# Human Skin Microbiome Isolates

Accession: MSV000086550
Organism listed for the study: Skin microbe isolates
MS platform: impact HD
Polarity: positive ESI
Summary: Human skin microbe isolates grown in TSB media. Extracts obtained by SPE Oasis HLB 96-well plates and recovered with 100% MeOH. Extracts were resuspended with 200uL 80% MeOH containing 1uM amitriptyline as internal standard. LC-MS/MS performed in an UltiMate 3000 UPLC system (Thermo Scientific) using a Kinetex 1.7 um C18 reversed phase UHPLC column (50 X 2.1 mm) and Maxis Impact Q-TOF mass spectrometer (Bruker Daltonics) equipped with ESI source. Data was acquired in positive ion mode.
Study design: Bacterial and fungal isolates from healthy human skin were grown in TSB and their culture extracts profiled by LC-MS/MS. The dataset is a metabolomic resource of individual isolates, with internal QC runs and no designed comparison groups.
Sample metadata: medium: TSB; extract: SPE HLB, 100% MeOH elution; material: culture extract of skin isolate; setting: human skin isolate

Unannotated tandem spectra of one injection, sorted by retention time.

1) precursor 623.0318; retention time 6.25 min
245.9232 (47), 269.9255 (39), 287.9384 (38), 289.9328 (74), 309.9399 (39), 329.9484 (41), 331.9439 (126), 351.9514 (106), 353.9488 (46), 373.9571 (53), 393.9637 (232), 413.9713 (119), 415.9656 (122), 455.9850 (197), 457.9825 (67), 475.9887 (261), 477.9865 (396), 478.9813 (46), 540.0039 (999), 541.0040 (104), 558.0152 (297), 623.0308 (883)

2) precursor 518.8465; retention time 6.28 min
84.0170 (301), 86.0698 (999), 102.0295 (640), 130.0280 (239), 183.0947 (200), 185.1472 (312), 199.1637 (823), 201.1058 (706), 213.1444 (222), 227.1605 (927), 228.1644 (299), 229.1055 (374), 245.1709 (394), 296.1829 (175), 324.2423 (256), 328.1779 (672), 342.1937 (468), 352.2398 (529), 370.2524 (430), 441.2648 (482), 465.3287 (222), 483.3383 (172)

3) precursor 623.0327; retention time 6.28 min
125.9683 (42), 269.9262 (50), 289.9326 (63), 290.9178 (55), 331.9448 (150), 351.9518 (108), 353.9488 (43), 393.9638 (254), 395.9602 (43), 413.9741 (126), 415.9667 (161), 455.9835 (196), 457.9761 (76), 475.9896 (224), 477.9856 (406), 478.9854 (44), 540.0037 (999), 541.0073 (80), 558.0150 (373), 623.0313 (956)

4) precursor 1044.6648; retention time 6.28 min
227.1619 (59), 328.1805 (28), 329.1804 (39), 342.2005 (30), 353.2412 (29), 354.2444 (30), 372.2606 (33), 441.2656 (29), 442.2722 (43), 443.2712 (59), 444.2732 (49), 484.3427 (37), 598.4320 (36), 599.4360 (30), 686.4601 (32), 687.4567 (82), 688.4630 (110), 689.4651 (98), 1022.6996 (36), 1040.7090 (184), 1041.7130 (71), 1044.6619 (999)

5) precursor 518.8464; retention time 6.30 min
84.0169 (259), 86.0692 (999), 102.0302 (338), 130.0276 (288), 199.1647 (833), 201.1069 (808), 215.0862 (213), 223.1908 (166), 227.1600 (844), 228.1633 (247), 229.1035 (471), 245.1715 (255), 324.2448 (196), 326.2356 (168), 328.1778 (462), 342.1958 (347), 352.2402 (465), 360.2076 (207), 370.2520 (300), 441.2655 (377), 455.3417 (186), 483.3368 (198)

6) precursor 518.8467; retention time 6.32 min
84.0176 (212), 86.0694 (823), 102.0295 (227), 123.0936 (147), 130.0276 (231), 185.1482 (149), 199.1658 (425), 201.1077 (523), 205.1774 (131), 215.0876 (136), 223.1913 (157), 227.1604 (999), 228.1655 (217), 229.1045 (326), 245.1718 (159), 324.2441 (225), 328.1760 (506), 342.1936 (297), 352.2398 (465), 370.2493 (218), 441.2666 (455), 483.3459 (298)

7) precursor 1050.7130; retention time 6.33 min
227.1606 (142), 342.1946 (159), 352.2404 (126), 370.2512 (79), 455.2811 (243), 456.2858 (77), 465.3278 (113), 483.3407 (167), 568.3691 (88), 578.4121 (92), 586.3823 (78), 596.4267 (173), 699.4666 (535), 700.4703 (197), 709.5146 (90), 937.6301 (114), 938.6290 (70), 1044.6661 (72), 1046.6700 (999), 1047.6727 (450), 1048.6733 (110), 1050.7122 (520)

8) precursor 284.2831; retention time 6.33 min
88.0485 (100), 93.0447 (37), 95.0578 (30), 100.0497 (35), 102.0659 (84), 116.0849 (36), 135.0953 (47), 284.2837 (999)

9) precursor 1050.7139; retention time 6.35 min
86.0693 (149), 199.1640 (155), 227.1609 (305), 229.1039 (151), 245.1723 (127), 342.1934 (339), 352.2407 (247), 370.2513 (160), 455.2820 (510), 465.3292 (201), 483.3399 (314), 568.3687 (182), 578.4152 (142), 586.3813 (153), 596.4268 (330), 699.4665 (999), 700.4699 (360), 709.5129 (180), 937.6277 (213), 1046.6703 (392), 1047.6724 (192), 1050.7120 (870)

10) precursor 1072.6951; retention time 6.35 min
721.4465 (5), 1072.6947 (999)

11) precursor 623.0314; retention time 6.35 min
269.9240 (52), 287.9360 (40), 289.9323 (69), 290.9138 (42), 329.9503 (40), 331.9453 (121), 333.9413 (42), 351.9523 (75), 353.9477 (41), 373.9579 (40), 393.9641 (234), 395.9595 (44), 413.9695 (146), 415.9660 (127), 455.9827 (201), 457.9792 (53), 475.9891 (216), 477.9856 (391), 540.0045 (999), 541.0045 (101), 558.0151 (294), 623.0317 (785)

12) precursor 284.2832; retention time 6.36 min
74.0324 (39), 86.0326 (29), 88.0486 (36), 89.0519 (30), 102.0650 (110), 116.0826 (82), 130.1018 (35), 135.0964 (56), 284.2828 (999)

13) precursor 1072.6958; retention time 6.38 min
828.5142 (7), 1072.6952 (999)

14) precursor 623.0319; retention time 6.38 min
125.9692 (46), 269.9254 (44), 287.9357 (41), 289.9317 (75), 291.9274 (52), 311.9354 (42), 331.9446 (100), 351.9530 (89), 373.9568 (44), 393.9644 (240), 395.9608 (47), 413.9718 (144), 415.9678 (137), 455.9823 (220), 457.9798 (59), 475.9899 (250), 477.9858 (385), 478.9824 (42), 540.0038 (999), 541.0062 (83), 558.0150 (312), 623.0311 (892)

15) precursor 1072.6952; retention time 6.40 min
1058.6713 (7), 1059.6808 (6), 1072.6937 (999)

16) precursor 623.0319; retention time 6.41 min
125.9680 (43), 269.9249 (46), 287.9349 (45), 289.9334 (60), 291.9253 (40), 329.9493 (44), 331.9444 (129), 351.9522 (62), 353.9486 (56), 373.9552 (46), 393.9634 (254), 395.9591 (40), 413.9706 (156), 415.9657 (133), 455.9825 (201), 457.9785 (58), 475.9907 (210), 477.9851 (367), 540.0032 (999), 541.0064 (78), 558.0146 (333), 623.0320 (821)

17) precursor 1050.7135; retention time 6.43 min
86.0694 (126), 199.1639 (126), 227.1612 (280), 229.1037 (135), 245.1723 (113), 328.1773 (209), 342.1934 (160), 366.2561 (241), 384.2681 (189), 441.2659 (466), 442.2686 (107), 479.3444 (203), 497.3558 (279), 554.3527 (171), 592.4313 (129), 610.4421 (269), 685.4506 (999), 686.4541 (381), 709.5121 (145), 937.6266 (136), 1032.7023 (128), 1050.7126 (903)

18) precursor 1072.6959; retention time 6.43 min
707.4365 (6), 1072.6949 (999)

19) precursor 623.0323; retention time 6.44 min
125.9694 (40), 287.9374 (45), 289.9320 (68), 290.9156 (41), 331.9447 (106), 333.9417 (42), 351.9504 (89), 353.9471 (39), 373.9567 (46), 393.9642 (211), 395.9563 (41), 413.9698 (130), 415.9675 (115), 455.9828 (196), 457.9772 (58), 475.9887 (201), 477.9849 (343), 478.9848 (36), 540.0029 (999), 541.0027 (98), 558.0151 (295), 623.0317 (849)

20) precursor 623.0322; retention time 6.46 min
269.9255 (47), 287.9361 (46), 289.9318 (65), 290.9156 (46), 331.9443 (121), 333.9402 (43), 351.9519 (80), 353.9484 (52), 373.9567 (47), 393.9642 (200), 395.9607 (49), 413.9704 (140), 415.9668 (114), 455.9831 (183), 457.9799 (68), 475.9897 (210), 477.9850 (378), 478.9824 (49), 540.0038 (999), 541.0053 (94), 558.0151 (316), 623.0309 (760)

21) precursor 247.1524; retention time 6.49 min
107.0360 (213), 120.0574 (133), 124.0644 (999), 148.0667 (321), 154.0532 (93), 165.0937 (54)

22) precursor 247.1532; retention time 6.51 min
83.0341 (33), 107.0367 (61), 120.0568 (75), 124.0640 (999), 148.0651 (288), 154.0542 (40), 165.0936 (103)

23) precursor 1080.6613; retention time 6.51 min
1058.6780 (49), 1059.6892 (44), 1060.6841 (25), 1062.6448 (69), 1063.6515 (29), 1064.6464 (14), 1072.6960 (85), 1073.6886 (37), 1074.7167 (18), 1075.7301 (11), 1076.7017 (124), 1077.6489 (37), 1077.7004 (37), 1080.6633 (999)

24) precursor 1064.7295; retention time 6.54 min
86.0695 (116), 227.1606 (205), 229.1032 (81), 328.1790 (85), 342.1944 (138), 380.2727 (93), 441.2673 (176), 455.2808 (170), 497.3544 (82), 511.3694 (99), 624.4572 (95), 685.4482 (357), 686.4548 (148), 699.4677 (177), 723.5336 (82), 951.6403 (82), 1058.6804 (115), 1059.6803 (93), 1060.6859 (999), 1061.6864 (430), 1062.6882 (88), 1064.7279 (484)

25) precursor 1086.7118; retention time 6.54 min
1058.6814 (6), 1072.6959 (7), 1080.6571 (7), 1082.6672 (33), 1083.6664 (13), 1086.7103 (999)

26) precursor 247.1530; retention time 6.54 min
83.0329 (96), 98.0378 (34), 120.0570 (54), 124.0641 (999), 125.0666 (103), 148.0656 (305), 154.0509 (69), 165.0942 (88)

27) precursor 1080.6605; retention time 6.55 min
686.4798 (25), 707.4340 (18), 729.4102 (26), 740.4791 (21), 1044.6641 (16), 1058.6832 (64), 1059.6727 (45), 1062.6399 (55), 1063.6588 (29), 1065.7572 (18), 1072.6904 (81), 1073.6865 (64), 1074.7028 (19), 1075.6993 (18), 1076.7101 (88), 1077.7079 (31), 1078.7146 (18), 1080.6620 (999)

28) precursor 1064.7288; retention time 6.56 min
227.1605 (295), 229.1038 (137), 245.1724 (121), 328.1780 (200), 342.1932 (146), 360.2050 (125), 380.2725 (259), 398.2841 (165), 441.2659 (412), 455.2837 (129), 493.3609 (207), 511.3705 (267), 554.3538 (169), 606.4476 (122), 624.4578 (270), 685.4501 (999), 686.4524 (376), 723.5286 (133), 951.6447 (147), 1060.6847 (296), 1061.6859 (121), 1064.7285 (923)

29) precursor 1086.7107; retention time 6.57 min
1082.6707 (5), 1086.7109 (999)

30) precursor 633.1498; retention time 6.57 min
73.0190 (19), 168.0357 (18), 223.0486 (81), 225.0383 (36), 227.0237 (21), 229.1366 (19), 281.0390 (29), 284.9991 (56), 286.9924 (31), 299.0488 (49), 300.0536 (36), 301.0461 (43), 303.0070 (20), 355.0634 (27), 356.0599 (35), 357.0632 (106), 358.0554 (21), 361.0176 (38), 373.0822 (20), 631.4843 (63), 633.1487 (999)

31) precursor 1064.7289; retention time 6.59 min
86.0693 (133), 227.1608 (274), 229.1037 (133), 245.1724 (109), 328.1774 (195), 342.1933 (155), 380.2728 (255), 398.2850 (187), 441.2654 (455), 493.3599 (203), 511.3721 (293), 554.3536 (157), 606.4470 (117), 624.4595 (269), 625.4615 (108), 685.4509 (999), 686.4537 (364), 723.5268 (125), 951.6432 (127), 1046.7174 (127), 1060.6859 (133), 1064.7284 (805)

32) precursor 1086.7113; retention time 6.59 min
1086.7106 (999)

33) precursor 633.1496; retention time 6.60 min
183.1287 (39), 224.0451 (36), 225.0358 (61), 286.9970 (59), 297.1176 (41), 299.0499 (40), 301.0549 (60), 355.0579 (75), 356.0630 (71), 357.0744 (74), 358.0630 (77), 361.0157 (49), 403.3064 (44), 630.4625 (45), 631.4689 (102), 633.1500 (999)

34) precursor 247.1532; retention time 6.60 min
70.0362 (32), 83.0314 (51), 98.0339 (33), 107.0364 (52), 120.0563 (91), 124.0638 (999), 125.0655 (42), 148.0657 (312), 153.0502 (33), 154.0526 (50), 165.0935 (101)

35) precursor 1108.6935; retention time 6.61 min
729.4129 (44), 730.4151 (21), 1086.7148 (22), 1090.6781 (56), 1091.6809 (27), 1108.6962 (999)

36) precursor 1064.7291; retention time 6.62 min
86.0694 (166), 199.1643 (155), 227.1607 (359), 229.1036 (150), 328.1787 (223), 342.1936 (167), 360.2052 (143), 380.2721 (316), 398.2845 (219), 441.2660 (501), 493.3601 (194), 511.3719 (315), 554.3536 (174), 606.4487 (122), 624.4588 (289), 625.4636 (123), 685.4504 (999), 686.4539 (378), 723.5297 (176), 1060.6862 (300), 1061.6836 (153), 1064.7289 (767)

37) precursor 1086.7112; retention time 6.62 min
1058.6725 (7), 1072.6918 (8), 1073.7095 (6), 1080.6575 (6), 1082.6622 (10), 1086.7102 (999)

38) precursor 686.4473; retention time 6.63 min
166.0710 (13), 329.1417 (12), 329.2320 (13), 377.2035 (17), 683.2805 (21), 683.4454 (19), 684.4553 (12), 686.4472 (999)

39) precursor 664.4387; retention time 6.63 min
89.0335 (15), 144.0572 (15), 177.0944 (13), 217.0632 (13), 265.1355 (12), 271.1066 (13), 283.2516 (27), 311.2841 (87), 439.2130 (14), 495.2625 (79), 496.2608 (20), 551.3281 (91), 552.3278 (29), 607.3830 (49), 608.3937 (25), 661.3414 (15), 661.3804 (14), 661.4268 (19), 661.4808 (23), 661.5549 (24), 662.4513 (47), 664.4374 (999)

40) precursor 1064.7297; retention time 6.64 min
86.0698 (113), 227.1599 (210), 229.1027 (109), 245.1721 (129), 326.2364 (107), 328.1783 (176), 342.1931 (158), 380.2734 (185), 398.2855 (144), 441.2665 (380), 493.3604 (184), 511.3701 (245), 554.3571 (120), 624.4597 (180), 685.4517 (999), 686.4529 (302), 739.4860 (108), 951.6486 (115), 1058.6772 (141), 1060.6844 (875), 1061.6851 (297), 1064.7317 (685)

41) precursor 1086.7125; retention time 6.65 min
576.4047 (11), 826.4661 (10), 1058.6859 (13), 1072.6891 (19), 1073.6945 (15), 1074.7083 (9), 1080.6619 (11), 1082.6715 (36), 1083.6729 (16), 1086.7102 (999)

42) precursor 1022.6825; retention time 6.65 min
201.1068 (192), 227.1626 (264), 326.2344 (170), 328.1771 (386), 338.2248 (262), 342.1994 (160), 356.2328 (207), 360.2031 (168), 441.2673 (635), 451.3078 (238), 469.3224 (509), 554.3528 (231), 564.4013 (160), 572.3655 (164), 582.4080 (310), 586.3796 (156), 667.4418 (154), 671.4313 (210), 685.4529 (873), 686.4536 (409), 994.6765 (168), 1022.6766 (999)

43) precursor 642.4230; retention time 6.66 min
133.0667 (10), 166.0761 (15), 209.0643 (10), 221.1236 (14), 232.1142 (10), 255.2191 (24), 283.2542 (104), 284.2553 (26), 309.1313 (9), 311.2820 (28), 312.2899 (10), 598.9031 (10), 639.3625 (9), 639.4279 (11), 639.6003 (17), 640.3348 (12), 640.4096 (10), 640.5910 (44), 642.4236 (999)

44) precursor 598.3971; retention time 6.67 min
89.0330 (18), 133.0637 (12), 166.0714 (11), 177.0698 (9), 177.0944 (17), 215.1255 (5), 259.1192 (5), 297.1232 (5), 311.2885 (12), 312.3114 (11), 328.3274 (5), 340.3540 (6), 554.3088 (6), 595.3009 (7), 595.3795 (10), 596.2749 (5), 596.3920 (6), 596.5956 (27), 598.3967 (999)

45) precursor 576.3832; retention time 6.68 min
89.0327 (14), 133.0634 (16), 144.0543 (8), 166.0703 (7), 181.0634 (8), 193.0644 (10), 313.1488 (7), 325.1524 (8), 517.3686 (7), 573.2957 (9), 573.4444 (18), 574.3651 (7), 574.4526 (10), 576.3834 (999)

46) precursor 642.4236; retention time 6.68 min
89.0328 (12), 97.0742 (12), 184.8702 (15), 255.2191 (47), 283.2513 (139), 284.2555 (22), 311.2815 (43), 576.3732 (19), 576.8842 (14), 639.3329 (27), 640.3882 (18), 640.4276 (13), 640.5947 (66), 642.4232 (999)

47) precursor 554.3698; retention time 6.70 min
89.0348 (6), 123.0168 (7), 177.0963 (11), 183.1296 (9), 184.8713 (8), 193.0663 (5), 200.9363 (6), 211.1293 (29), 229.1390 (51), 235.1147 (7), 237.0949 (5), 244.1155 (15), 283.2532 (6), 326.1991 (6), 550.6240 (15), 551.2504 (10), 551.3433 (9), 551.6285 (120), 552.3277 (8), 552.3741 (7), 552.6367 (27), 554.3692 (999)

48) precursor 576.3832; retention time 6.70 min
123.0169 (6), 133.0625 (12), 166.0714 (13), 184.8715 (7), 193.0664 (6), 197.0610 (6), 346.7758 (6), 419.3013 (8), 569.3082 (6), 573.2710 (7), 573.4028 (11), 573.4387 (22), 574.3318 (7), 574.3677 (10), 574.4460 (7), 574.4943 (6), 576.3831 (999)

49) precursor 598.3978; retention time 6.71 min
89.0330 (9), 166.0714 (11), 188.0843 (8), 195.0809 (9), 247.1553 (8), 251.1112 (8), 303.1460 (10), 311.2867 (24), 312.3248 (11), 341.1381 (10), 377.2094 (9), 413.2557 (11), 595.3264 (13), 596.3457 (9), 596.3865 (8), 596.5986 (48), 598.3965 (999)

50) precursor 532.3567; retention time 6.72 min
89.0330 (13), 133.0625 (10), 158.9439 (14), 177.0920 (12), 181.0682 (10), 184.8714 (16), 201.1043 (8), 262.2363 (8), 363.1646 (8), 367.1625 (9), 377.1886 (21), 433.2389 (10), 495.2957 (46), 529.3225 (10), 529.4161 (23), 530.3514 (9), 530.4326 (18), 532.3557 (999)

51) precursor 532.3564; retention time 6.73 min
133.0658 (8), 137.0345 (9), 158.9436 (13), 184.8731 (10), 319.2182 (10), 347.1797 (9), 361.1815 (10), 363.1628 (17), 377.1767 (9), 417.2399 (13), 418.2648 (13), 419.1952 (11), 495.2982 (74), 496.3001 (11), 529.3472 (10), 529.4160 (37), 530.3365 (11), 530.4188 (16), 532.3560 (999)

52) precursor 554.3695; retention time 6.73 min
89.0353 (7), 133.0616 (7), 181.0675 (10), 183.1306 (23), 184.1342 (9), 193.0663 (11), 211.1289 (27), 229.1397 (48), 244.1124 (8), 281.1210 (7), 298.2627 (7), 324.2152 (9), 326.1945 (17), 377.2072 (7), 495.3007 (8), 550.6230 (15), 551.3851 (8), 551.6315 (158), 552.3675 (14), 552.5798 (9), 552.6371 (39), 554.3693 (999)

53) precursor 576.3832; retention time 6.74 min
86.0407 (18), 89.0336 (16), 102.1038 (28), 123.0196 (24), 133.0636 (20), 181.0666 (18), 209.0652 (15), 237.0968 (26), 573.4021 (32), 573.4449 (57), 574.3035 (16), 574.4459 (26), 574.4948 (16), 576.3825 (999)

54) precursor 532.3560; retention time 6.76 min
165.1452 (13), 181.0664 (15), 184.8703 (15), 282.2675 (18), 283.1361 (13), 361.1888 (36), 377.1894 (20), 417.2512 (27), 471.3727 (15), 495.2955 (185), 496.2945 (28), 529.2767 (22), 529.3154 (14), 529.4205 (23), 530.3423 (14), 530.3916 (15), 530.4462 (17), 532.3561 (999)

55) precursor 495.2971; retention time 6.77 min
149.0054 (17), 184.8696 (24), 209.0603 (21), 229.1396 (22), 240.2557 (23), 251.0732 (16), 441.2168 (23), 493.2128 (29), 493.2491 (17), 493.3071 (26), 493.3684 (24), 495.2974 (999)

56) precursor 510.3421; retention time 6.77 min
228.2175 (17), 256.2499 (246), 257.2552 (47), 274.2604 (19), 283.2518 (191), 284.2559 (41), 311.2882 (20), 407.2157 (25), 507.2495 (14), 507.3287 (23), 507.3885 (11), 508.2532 (12), 510.3420 (999)

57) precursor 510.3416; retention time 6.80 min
171.0444 (62), 179.0506 (60), 181.0675 (53), 228.2159 (109), 256.2502 (955), 267.1103 (61), 283.2527 (734), 284.2556 (104), 311.2825 (71), 407.2175 (158), 507.2520 (148), 507.2939 (86), 507.3647 (55), 508.2640 (57), 508.3191 (109), 510.3421 (999)

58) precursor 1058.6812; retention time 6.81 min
685.4473 (6), 707.4291 (12), 708.4344 (6), 814.4935 (6), 815.5002 (6), 1055.5280 (6), 1058.6797 (999)

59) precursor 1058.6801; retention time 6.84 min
441.2673 (8), 459.2791 (7), 685.4427 (13), 1054.6512 (8), 1055.5300 (16), 1058.6770 (999)

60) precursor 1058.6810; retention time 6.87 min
685.4221 (10), 1054.5271 (9), 1055.5414 (19), 1056.5132 (9), 1058.6790 (999)

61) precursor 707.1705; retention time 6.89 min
181.0626 (12), 184.8700 (16), 223.0507 (20), 267.1087 (13), 286.9899 (12), 299.0471 (16), 300.0516 (14), 355.0638 (22), 356.0583 (12), 357.0606 (25), 359.0515 (11), 407.2256 (11), 495.2604 (15), 496.2615 (13), 551.3245 (23), 607.3909 (18), 663.4468 (12), 704.5861 (15), 705.3861 (26), 705.4740 (18), 705.5425 (14), 707.1698 (999)

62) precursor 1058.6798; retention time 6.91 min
1055.5438 (13), 1058.6796 (999)

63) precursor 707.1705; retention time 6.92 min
91.0312 (14), 167.0360 (10), 171.0547 (10), 225.0297 (10), 284.9954 (18), 285.9984 (14), 299.0554 (14), 300.0498 (27), 301.0506 (21), 355.0628 (32), 356.0629 (19), 357.0587 (37), 359.0220 (11), 361.0161 (28), 363.0142 (11), 372.0891 (10), 495.2713 (10), 551.3192 (15), 704.4941 (10), 705.3738 (19), 705.4947 (27), 707.1694 (999)
